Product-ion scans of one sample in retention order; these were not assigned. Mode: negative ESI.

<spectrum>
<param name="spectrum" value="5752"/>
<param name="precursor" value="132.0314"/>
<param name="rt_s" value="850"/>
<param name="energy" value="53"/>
<mz>88.0410 104.2589 107.1944 86.0932 53.7837</mz>
<intensity>100.0 87.1 74.8 64.2 60.4</intensity>
</spectrum>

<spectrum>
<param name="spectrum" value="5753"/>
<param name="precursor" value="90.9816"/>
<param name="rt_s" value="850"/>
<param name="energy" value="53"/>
<mz>66.3056 87.0674 54.3805</mz>
<intensity>100.0 93.6 85.4</intensity>
</spectrum>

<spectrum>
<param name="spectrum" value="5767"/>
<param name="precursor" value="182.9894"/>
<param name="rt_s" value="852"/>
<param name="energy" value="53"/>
<mz>68.9958 112.9871</mz>
<intensity>100.0 24.1</intensity>
</spectrum>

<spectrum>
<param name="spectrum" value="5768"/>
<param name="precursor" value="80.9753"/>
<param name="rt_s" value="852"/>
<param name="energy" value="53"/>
<mz>62.5851 60.4545 53.9585</mz>
<intensity>100.0 91.2 91.1</intensity>
</spectrum>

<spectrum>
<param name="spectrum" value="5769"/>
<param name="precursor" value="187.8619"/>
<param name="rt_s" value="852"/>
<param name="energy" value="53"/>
<mz>61.9884 141.8693 159.8805 187.8618 91.9915 116.1274 92.0094</mz>
<intensity>100.0 57.9 44.0 8.4 6.6 6.0 5.8</intensity>
</spectrum>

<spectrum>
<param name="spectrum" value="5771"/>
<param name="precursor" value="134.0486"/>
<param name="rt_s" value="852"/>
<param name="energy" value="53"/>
<mz>134.0486 107.0376 65.0146 92.0263 78.0945 61.0654 122.9231</mz>
<intensity>100.0 39.9 14.4 13.9 13.2 12.5 12.3</intensity>
</spectrum>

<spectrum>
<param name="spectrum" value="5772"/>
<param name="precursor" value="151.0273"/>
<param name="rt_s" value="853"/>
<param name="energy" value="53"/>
<mz>151.0274 108.0221 54.7012 53.5019 67.9843 66.1433</mz>
<intensity>100.0 53.7 36.5 34.8 31.8 31.0</intensity>
</spectrum>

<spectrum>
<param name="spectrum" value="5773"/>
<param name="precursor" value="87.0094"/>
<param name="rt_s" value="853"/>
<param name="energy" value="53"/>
<mz>60.9764 60.1757 74.3557 50.3720</mz>
<intensity>100.0 99.8 93.6 81.2</intensity>
</spectrum>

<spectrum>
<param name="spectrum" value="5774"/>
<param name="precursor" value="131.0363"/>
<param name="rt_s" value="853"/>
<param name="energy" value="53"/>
<mz>91.9920 86.9404 66.2017 69.8181</mz>
<intensity>100.0 85.6 82.5 70.8</intensity>
</spectrum>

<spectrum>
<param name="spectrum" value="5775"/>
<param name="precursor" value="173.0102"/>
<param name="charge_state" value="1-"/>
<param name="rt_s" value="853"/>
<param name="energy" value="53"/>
<mz>87.0092 67.0543 147.8017 155.5008 96.3424</mz>
<intensity>100.0 97.2 92.6 91.7 88.6</intensity>
</spectrum>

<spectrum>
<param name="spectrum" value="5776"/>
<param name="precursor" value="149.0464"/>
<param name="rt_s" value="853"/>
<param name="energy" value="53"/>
<mz>91.9910 149.0482 59.0137 84.0859</mz>
<intensity>100.0 95.8 89.3 70.2</intensity>
</spectrum>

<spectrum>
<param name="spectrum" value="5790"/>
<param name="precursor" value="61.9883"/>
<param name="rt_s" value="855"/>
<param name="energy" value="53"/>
<mz>61.9883</mz>
<intensity>100.0</intensity>
</spectrum>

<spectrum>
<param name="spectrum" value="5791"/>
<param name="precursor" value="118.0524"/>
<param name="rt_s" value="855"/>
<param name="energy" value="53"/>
<mz>74.0249 72.0095 118.0526 91.9920 74.0331</mz>
<intensity>100.0 48.8 27.6 24.6 15.7</intensity>
</spectrum>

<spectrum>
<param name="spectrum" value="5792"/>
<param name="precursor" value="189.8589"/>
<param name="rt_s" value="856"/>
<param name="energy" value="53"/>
<mz>61.9884 143.8666 161.8770 138.8389 91.9930 116.1004 119.9375 88.0075 108.9516</mz>
<intensity>100.0 64.7 50.0 10.2 8.7 8.5 8.0 8.0 7.2</intensity>
</spectrum>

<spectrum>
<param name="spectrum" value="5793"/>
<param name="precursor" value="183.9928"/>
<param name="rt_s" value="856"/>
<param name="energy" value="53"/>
<mz>68.9958 69.9993 91.9900 113.9904 112.9871 82.1180 91.9949 82.9053</mz>
<intensity>100.0 59.5 32.9 30.3 19.7 12.6 11.1 10.2</intensity>
</spectrum>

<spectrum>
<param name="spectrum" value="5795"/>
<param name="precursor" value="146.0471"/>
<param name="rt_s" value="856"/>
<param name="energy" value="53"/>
<mz>61.9885 102.0572 91.9881 104.0192 82.9734</mz>
<intensity>100.0 86.6 75.0 65.7 62.0</intensity>
</spectrum>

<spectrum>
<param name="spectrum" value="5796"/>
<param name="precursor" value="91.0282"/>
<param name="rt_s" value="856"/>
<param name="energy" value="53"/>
<mz>80.1846 86.3621 82.2383</mz>
<intensity>100.0 80.9 79.0</intensity>
</spectrum>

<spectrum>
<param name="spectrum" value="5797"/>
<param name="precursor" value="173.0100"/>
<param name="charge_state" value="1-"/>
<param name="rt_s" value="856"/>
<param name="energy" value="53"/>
<mz>154.9483 76.9704 108.4053 106.4256 61.0978 140.2899 71.0714 83.3557</mz>
<intensity>100.0 94.2 69.6 69.2 63.6 63.1 57.4 57.4</intensity>
</spectrum>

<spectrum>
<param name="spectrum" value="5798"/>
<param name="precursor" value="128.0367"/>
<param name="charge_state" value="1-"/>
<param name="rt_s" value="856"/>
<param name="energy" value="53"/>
<mz>61.9883 88.0412 104.0125 69.6979 72.8326 69.4378</mz>
<intensity>100.0 23.3 11.4 9.9 9.8 9.8</intensity>
</spectrum>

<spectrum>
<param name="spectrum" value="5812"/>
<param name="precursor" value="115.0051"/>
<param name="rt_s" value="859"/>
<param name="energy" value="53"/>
<mz>71.0141 85.3087 68.4225 55.8237 64.3733 51.4022 56.9815 62.4006 63.1574</mz>
<intensity>100.0 51.3 51.1 49.0 48.0 47.5 45.9 43.9 43.7</intensity>
</spectrum>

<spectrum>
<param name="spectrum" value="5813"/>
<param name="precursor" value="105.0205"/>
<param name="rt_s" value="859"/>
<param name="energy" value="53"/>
<mz>59.0137 105.0205 72.9937 91.9916 75.0092</mz>
<intensity>100.0 89.7 42.3 26.5 19.6</intensity>
</spectrum>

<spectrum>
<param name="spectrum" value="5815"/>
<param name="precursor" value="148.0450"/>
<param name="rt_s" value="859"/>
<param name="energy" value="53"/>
<mz>125.7607 81.2903 102.0307 71.7748 69.2804 69.7003 77.6866</mz>
<intensity>100.0 95.6 95.3 92.5 82.4 77.6 76.6</intensity>
</spectrum>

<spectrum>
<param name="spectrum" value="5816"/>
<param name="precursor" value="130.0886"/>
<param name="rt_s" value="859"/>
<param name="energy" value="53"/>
<mz>61.9884 88.0412 130.0889 109.9175 95.9980 113.0136 71.0111</mz>
<intensity>100.0 18.3 11.2 10.8 9.4 9.2 8.9</intensity>
</spectrum>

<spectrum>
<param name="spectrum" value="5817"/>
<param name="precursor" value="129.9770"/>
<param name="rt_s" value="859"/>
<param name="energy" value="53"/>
<mz>61.9884 88.0411 63.5868 57.1681 53.4674 54.3613</mz>
<intensity>100.0 18.8 7.6 7.5 7.3 7.3</intensity>
</spectrum>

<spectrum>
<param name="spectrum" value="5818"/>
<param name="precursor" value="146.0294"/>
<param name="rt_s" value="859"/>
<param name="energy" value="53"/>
<mz>91.9889 133.7936 113.5784 73.6516 115.4863 57.5148 58.2760 59.4866</mz>
<intensity>100.0 91.4 84.7 84.6 83.6 78.9 78.3 71.5</intensity>
</spectrum>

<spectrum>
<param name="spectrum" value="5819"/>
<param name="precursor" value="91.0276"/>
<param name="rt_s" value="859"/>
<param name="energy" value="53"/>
<mz>52.7868 80.3612 88.4378 56.1665</mz>
<intensity>100.0 96.0 93.8 89.3</intensity>
</spectrum>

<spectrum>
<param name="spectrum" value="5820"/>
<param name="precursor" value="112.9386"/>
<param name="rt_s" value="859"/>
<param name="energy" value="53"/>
<mz>68.9958 112.9387 79.9580</mz>
<intensity>100.0 4.3 2.4</intensity>
</spectrum>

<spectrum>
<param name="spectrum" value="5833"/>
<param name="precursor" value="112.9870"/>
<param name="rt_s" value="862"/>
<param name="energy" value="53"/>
<mz>68.9958 112.9871 79.9583</mz>
<intensity>100.0 2.3 2.0</intensity>
</spectrum>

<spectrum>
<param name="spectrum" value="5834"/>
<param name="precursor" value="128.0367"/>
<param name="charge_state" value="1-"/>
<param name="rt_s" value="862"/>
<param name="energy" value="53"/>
<mz>128.0367 91.9930 74.2278 105.9561 67.7900 99.5334</mz>
<intensity>100.0 5.6 4.2 4.0 3.9 3.6</intensity>
</spectrum>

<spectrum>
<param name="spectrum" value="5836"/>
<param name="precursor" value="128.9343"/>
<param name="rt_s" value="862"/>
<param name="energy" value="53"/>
<mz>84.9439 91.9928 88.9082</mz>
<intensity>100.0 36.5 23.9</intensity>
</spectrum>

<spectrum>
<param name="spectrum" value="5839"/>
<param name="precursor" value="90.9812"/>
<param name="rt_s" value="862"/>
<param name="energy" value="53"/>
<mz>78.0289 50.2494 81.4679</mz>
<intensity>100.0 96.7 95.9</intensity>
</spectrum>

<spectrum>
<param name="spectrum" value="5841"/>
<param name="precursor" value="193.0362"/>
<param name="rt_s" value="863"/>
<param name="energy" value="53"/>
<mz>167.9659 158.0308 80.0850 50.0031 51.0284</mz>
<intensity>100.0 80.7 71.0 67.5 62.4</intensity>
</spectrum>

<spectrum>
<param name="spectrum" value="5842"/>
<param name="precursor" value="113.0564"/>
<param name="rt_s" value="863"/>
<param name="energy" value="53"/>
<mz>68.9958 113.0569 79.9581</mz>
<intensity>100.0 4.0 3.5</intensity>
</spectrum>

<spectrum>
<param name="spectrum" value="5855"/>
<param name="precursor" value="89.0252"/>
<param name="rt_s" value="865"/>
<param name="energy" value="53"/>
<mz>89.0251 71.0142 57.0373 56.5304</mz>
<intensity>100.0 3.9 1.4 1.3</intensity>
</spectrum>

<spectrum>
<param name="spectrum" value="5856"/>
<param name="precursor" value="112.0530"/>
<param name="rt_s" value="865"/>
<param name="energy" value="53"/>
<mz>112.0531 56.0014 77.9466</mz>
<intensity>100.0 1.2 1.1</intensity>
</spectrum>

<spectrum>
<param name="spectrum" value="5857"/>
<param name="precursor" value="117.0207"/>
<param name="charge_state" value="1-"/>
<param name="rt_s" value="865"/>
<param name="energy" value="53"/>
<mz>73.0297 117.0209 99.0100 70.0789</mz>
<intensity>100.0 20.2 8.5 2.5</intensity>
</spectrum>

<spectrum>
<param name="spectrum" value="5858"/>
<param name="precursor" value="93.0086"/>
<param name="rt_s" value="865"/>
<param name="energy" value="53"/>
<mz>75.9865 77.0033 63.0320</mz>
<intensity>100.0 91.9 90.3</intensity>
</spectrum>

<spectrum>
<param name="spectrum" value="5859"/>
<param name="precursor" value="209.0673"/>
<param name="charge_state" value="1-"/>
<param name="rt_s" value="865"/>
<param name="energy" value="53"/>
<mz>172.2050 148.3326 149.6682 84.2360 140.9731 70.5105 86.6995 89.4611 71.2257 54.4033 60.6158 50.2157</mz>
<intensity>100.0 98.9 96.8 94.0 93.4 93.0 89.6 85.1 84.8 80.4 78.4 67.9</intensity>
</spectrum>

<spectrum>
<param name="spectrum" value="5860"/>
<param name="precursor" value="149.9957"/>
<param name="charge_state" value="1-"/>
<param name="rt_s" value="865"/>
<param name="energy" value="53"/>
<mz>91.9923 149.9958 137.4789 128.1943 103.3565 119.8806 60.1051 59.2365 56.3346 57.7119 56.3612</mz>
<intensity>100.0 91.0 87.1 86.4 71.2 70.8 69.4 62.9 62.0 61.8 61.5</intensity>
</spectrum>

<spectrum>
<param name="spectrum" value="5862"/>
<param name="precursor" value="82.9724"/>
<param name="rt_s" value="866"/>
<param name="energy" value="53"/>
<mz>66.9595 69.5286 60.2250 54.7708 51.8169</mz>
<intensity>100.0 97.6 86.7 83.5 71.0</intensity>
</spectrum>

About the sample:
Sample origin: Mus musculus
Acquired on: Thermo Q Exactive Orbitrap
Treatment: vehicle (saline)
Time: 4 h after injection
Material: duodenum intestinal content
This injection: chromatography: HILIC; Merck SeQuant ZIC-HILIC (150 x 2.1 mm, 5 µm); sample source: Intestinal content; treatment group: Vehicle
Dataset: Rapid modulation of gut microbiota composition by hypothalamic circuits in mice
